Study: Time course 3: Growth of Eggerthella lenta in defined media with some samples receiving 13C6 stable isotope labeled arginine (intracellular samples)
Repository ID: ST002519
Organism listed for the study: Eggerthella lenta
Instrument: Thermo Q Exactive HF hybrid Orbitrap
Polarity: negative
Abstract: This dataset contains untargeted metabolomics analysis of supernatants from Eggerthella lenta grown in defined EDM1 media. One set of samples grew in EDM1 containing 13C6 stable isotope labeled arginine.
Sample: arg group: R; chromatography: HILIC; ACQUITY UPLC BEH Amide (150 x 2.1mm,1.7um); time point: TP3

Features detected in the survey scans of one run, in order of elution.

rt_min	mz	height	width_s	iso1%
1.11	136.040	4.0e4	9	-
1.11	211.098	3.5e4	4	-
1.11	337.206	3.2e4	5	-
1.12	339.881	1.7e5	3	-
1.12	69.999	1.6e5	5	-
1.12	112.648	1.5e5	3	-
1.12	186.904	1.5e5	2	-
1.12	288.884	1.1e5	3	-
1.12	68.998	9.4e4	3	-
1.12	397.227	8.7e4	2	-
1.12	218.817	7.8e4	2	-
1.12	303.914	6.0e4	2	-
1.12	103.040	4.6e4	11	-
1.12	184.007	4.1e4	11	-
1.12	239.096	3.6e4	3	-
1.12	255.929	3.3e4	6	-
1.12	146.046	3.0e4	3	-
1.12	122.025	2.8e4	13	-
1.12	191.001	2.2e4	5	-
1.13	401.885	1.8e5	3	-
1.13	212.911	1.5e5	5	-
1.13	237.886	1.2e5	8	-
1.13	92.007	7.9e4	7	-
1.13	225.017	7.4e4	2	-
1.13	293.005	6.3e4	2	-
1.13	413.852	3.6e4	4	-
1.13	133.051	2.7e4	3	-
1.14	345.894	1.7e5	5	-
1.14	210.060	1.1e5	9	-
1.14	186.002	9.6e4	5	-
1.14	228.070	7.2e4	18	-
1.14	411.855	6.7e4	4	-
1.14	231.885	5.8e4	4	-
1.14	273.827	5.7e4	5	-
1.14	275.824	5.5e4	5	-
1.14	123.009	5.4e4	11	-
1.14	283.856	4.7e4	4	-
1.14	187.098	4.6e4	5	-
1.14	99.009	4.1e4	12	-
1.14	119.054	3.4e4	10	-
1.14	73.030	2.9e4	7	-
1.15	130.944	1.6e5	6	-
1.15	333.839	1.4e5	5	-
1.15	98.025	1.4e5	11	-
1.15	296.892	1.3e5	5	-
1.15	102.020	1.2e5	10	-
1.15	255.822	1.2e5	5	-
1.15	195.811	9.8e4	4	-
1.15	197.808	9.3e4	5	-
1.15	318.872	7.8e4	4	-
1.15	240.855	6.7e4	5	-
1.15	75.009	5.5e4	27	-
1.15	199.805	5.2e4	5	-
1.15	222.830	4.9e4	7	-
1.15	202.998	4.7e4	4	-
1.15	392.896	4.7e4	4	-
1.15	277.907	4.1e4	5	-
1.15	224.827	3.8e4	9	-
1.15	117.039	3.5e4	10	-
1.15	112.004	2.6e4	5	-
1.15	219.846	2.3e4	6	-
1.15	265.851	1.7e4	6	-
1.16	87.009	1.2e5	13	-
1.16	260.916	5.2e4	5	-
1.16	175.981	4.8e4	12	-
1.16	104.035	4.5e4	35	-
1.16	298.890	2.2e4	4	-
1.16	80.975	2.1e4	11	-
1.17	214.145	1.8e5	4	-
1.17	130.051	1.7e5	16	-
1.17	111.020	1.6e5	16	-
1.17	118.051	1.3e5	77	-
1.17	227.982	1.2e5	5	-
1.17	238.858	1.2e5	5	-
1.17	326.904	1.1e5	4	-
1.17	212.882	1.0e5	3	-
1.17	197.963	1.0e5	5	-
1.17	335.836	9.5e4	4	-
1.17	134.047	6.7e4	18	-
1.17	347.889	6.1e4	4	-
1.17	341.898	5.1e4	3	-
1.17	96.009	5.0e4	10	-
1.17	342.897	4.3e4	3	-
1.17	360.858	4.0e4	5	-
1.17	88.004	3.9e4	14	-
1.17	133.067	3.9e4	9	-
1.17	316.910	3.7e4	5	-
1.17	137.024	3.5e4	9	-
1.17	155.046	3.4e4	9	-
1.17	180.973	3.2e4	4	-
1.17	131.071	3.1e4	9	-
1.17	143.939	3.0e4	7	-
1.17	282.841	2.9e4	8	-
1.17	159.086	2.7e4	7	-
1.17	148.943	2.7e4	29	-
1.17	73.225	2.7e4	4	-
1.17	246.903	2.4e4	3	-
1.17	233.155	2.3e4	10	-
1.17	131.944	2.0e4	4	-
1.17	284.838	1.6e4	7	-
